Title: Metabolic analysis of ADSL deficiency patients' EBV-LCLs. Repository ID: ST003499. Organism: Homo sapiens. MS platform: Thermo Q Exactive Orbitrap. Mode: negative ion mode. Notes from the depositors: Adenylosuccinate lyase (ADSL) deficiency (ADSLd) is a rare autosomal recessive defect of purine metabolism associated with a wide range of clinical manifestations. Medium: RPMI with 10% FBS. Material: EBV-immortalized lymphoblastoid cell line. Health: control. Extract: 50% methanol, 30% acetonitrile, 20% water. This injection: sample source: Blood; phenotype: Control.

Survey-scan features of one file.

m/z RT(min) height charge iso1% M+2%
248.080 1.37 3.0e5 2 42 -
125.900 1.37 2.6e5 - - -
874.618 1.37 2.4e5 1 64 -
299.260 1.37 2.4e5 - - -
832.572 1.37 2.2e5 1 53 -
269.212 1.37 2.1e5 - - -
388.156 1.37 2.1e5 - - -
698.559 1.37 1.9e5 1 45 -
213.186 1.37 1.9e5 - - -
239.129 1.37 1.6e5 - - -
898.617 1.37 1.2e5 - - -
688.493 1.37 1.1e5 - - -
312.255 1.37 1.0e5 - - -
311.223 1.37 1.0e5 - - -
828.577 1.37 9.3e4 - - -
235.134 1.37 8.9e4 - - -
327.255 1.37 7.9e4 - - -
873.672 1.37 7.5e4 - - -
371.066 1.37 6.7e4 - - -
869.577 1.39 2.9e5 - - -
236.105 1.39 2.8e5 - - -
279.161 1.39 2.6e5 - - -
221.155 1.39 2.5e5 - - -
279.233 1.39 2.3e5 - - -
291.160 1.39 2.2e5 - - -
326.307 1.39 1.3e5 - - -
256.192 1.39 1.1e5 - - -
736.532 1.39 1.1e5 - - -
305.249 1.39 9.6e4 - - -
524.300 1.39 9.3e4 - - -
236.097 1.39 9.0e4 - - -
307.157 1.39 8.4e4 - - -
243.197 1.39 7.4e4 - - -
668.433 1.39 7.3e4 - - -
252.074 1.39 6.2e4 - - -
253.145 1.41 5.4e5 1 17 -
806.557 1.41 4.0e5 1 50 -
315.254 1.41 2.7e5 - - -
280.265 1.41 1.9e5 - - -
269.140 1.41 1.8e5 - - -
313.239 1.41 1.4e5 - - -
806.593 1.41 1.4e5 - - -
835.592 1.41 1.2e5 - - -
778.527 1.41 1.0e5 - - -
770.570 1.41 1.0e5 - - -
817.545 1.41 9.5e4 - - -
285.207 1.41 9.1e4 - - -
336.328 1.41 8.0e4 - - -
197.155 1.41 7.9e4 - - -
224.057 1.41 7.8e4 - - -
239.060 1.43 5.6e5 - - -
431.220 1.43 2.3e5 - - -
599.321 1.43 2.1e5 - - -
311.186 1.43 1.7e5 - - -
213.150 1.43 1.2e5 - - -
311.151 1.43 1.0e5 - - -
209.155 1.43 9.8e4 - - -
169.123 1.43 9.3e4 - - -
411.240 1.43 9.2e4 - - -
522.284 1.43 8.3e4 - - -
297.171 1.43 6.7e4 - - -
132.929 1.43 6.0e4 - - -
163.062 1.45 3.6e5 - - -
498.290 1.45 3.3e5 1 37 -
211.134 1.45 3.0e5 - - -
329.234 1.45 2.1e5 - - -
223.029 1.45 1.7e5 - - -
209.095 1.45 1.6e5 - - -
735.531 1.45 1.5e5 - - -
761.549 1.45 1.4e5 - - -
130.931 1.45 1.3e5 - - -
287.223 1.45 1.0e5 - - -
114.936 1.45 9.9e4 - - -
93.018 1.45 9.8e4 - - -
325.167 1.45 9.3e4 - - -
619.290 1.45 8.1e4 - - -
299.187 1.45 7.5e4 - - -
255.161 1.45 7.3e4 - - -
271.155 1.45 7.2e4 - - -
779.567 1.45 6.9e4 - - -
267.161 1.45 6.2e4 - - -
464.315 1.47 3.0e5 1 25 -
135.066 1.47 2.6e5 - - -
764.522 1.47 2.5e5 - - -
458.240 1.47 2.2e5 - - -
303.233 1.47 1.7e5 - - -
417.074 1.47 1.6e5 - - -
492.347 1.47 1.3e5 - - -
482.255 1.47 1.2e5 - - -
616.472 1.47 1.0e5 - - -
91.179 1.47 6.2e4 - - -
791.594 1.47 6.0e4 - - -
480.310 1.49 5.1e5 1 25 -
584.358 1.49 3.8e5 1 33 -
205.160 1.49 2.9e5 - - -
478.295 1.49 2.1e5 - - -
273.135 1.49 2.0e5 - - -
729.345 1.49 1.7e5 - - -
462.299 1.49 1.7e5 - - -
199.134 1.49 1.5e5 - - -
